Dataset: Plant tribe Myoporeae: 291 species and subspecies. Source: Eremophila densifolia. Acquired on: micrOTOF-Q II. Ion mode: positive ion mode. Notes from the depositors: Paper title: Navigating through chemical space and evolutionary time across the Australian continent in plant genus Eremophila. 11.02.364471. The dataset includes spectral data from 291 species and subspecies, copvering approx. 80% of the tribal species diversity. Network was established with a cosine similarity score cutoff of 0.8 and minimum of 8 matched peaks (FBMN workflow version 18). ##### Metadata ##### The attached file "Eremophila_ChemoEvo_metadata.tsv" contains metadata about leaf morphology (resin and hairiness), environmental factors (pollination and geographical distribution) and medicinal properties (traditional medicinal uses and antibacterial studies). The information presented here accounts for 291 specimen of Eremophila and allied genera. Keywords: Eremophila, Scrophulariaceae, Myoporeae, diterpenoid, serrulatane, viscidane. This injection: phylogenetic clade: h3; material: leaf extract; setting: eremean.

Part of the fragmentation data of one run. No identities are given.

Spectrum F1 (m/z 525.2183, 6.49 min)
81.069, 8
87.095, 5
93.069, 5
121.095, 11
137.066, 5
139.078, 6
145.054, 8
149.096, 100
150.100, 10
167.111, 18
179.080, 9
197.080, 10
293.145, 17
311.147, 28
312.177, 7
369.659, 7

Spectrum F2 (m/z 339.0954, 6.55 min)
97.027, 5
117.031, 4
137.062, 7
145.029, 29
146.030, 7
177.054, 100
178.056, 11

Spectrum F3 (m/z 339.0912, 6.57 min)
69.034, 6
81.034, 5
85.028, 7
97.029, 11
117.033, 7
145.030, 36
146.030, 5
177.054, 100
177.126, 5
178.058, 15
179.056, 5
251.123, 5
263.103, 5

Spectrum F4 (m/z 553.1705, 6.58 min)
177.054, 100
178.059, 13
179.070, 12
321.093, 8
339.100, 18
340.129, 5

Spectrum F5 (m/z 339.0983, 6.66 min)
81.031, 5
97.029, 5
109.026, 6
117.034, 7
137.059, 7
145.029, 44
146.030, 5
177.056, 100
178.058, 20

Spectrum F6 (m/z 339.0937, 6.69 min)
81.032, 5
97.036, 6
145.028, 34
146.031, 8
177.055, 100
178.057, 11

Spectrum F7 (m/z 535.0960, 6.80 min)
137.057, 4
147.041, 7
165.043, 4
177.052, 8
189.118, 6
217.147, 4
235.172, 16
287.056, 100
288.063, 15

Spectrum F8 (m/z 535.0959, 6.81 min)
137.058, 5
235.171, 17
287.053, 100
288.056, 18
323.111, 5
535.095, 8

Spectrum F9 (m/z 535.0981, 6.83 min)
235.170, 19
287.055, 100
288.067, 18

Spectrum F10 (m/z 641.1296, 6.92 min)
145.025, 5
167.103, 4
177.054, 13
303.051, 100
304.055, 18
317.061, 5
339.100, 7

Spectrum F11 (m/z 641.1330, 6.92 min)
177.055, 28
303.050, 100
304.057, 14
339.103, 4

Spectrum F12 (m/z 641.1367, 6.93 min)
177.053, 25
178.054, 4
303.050, 100
304.053, 12
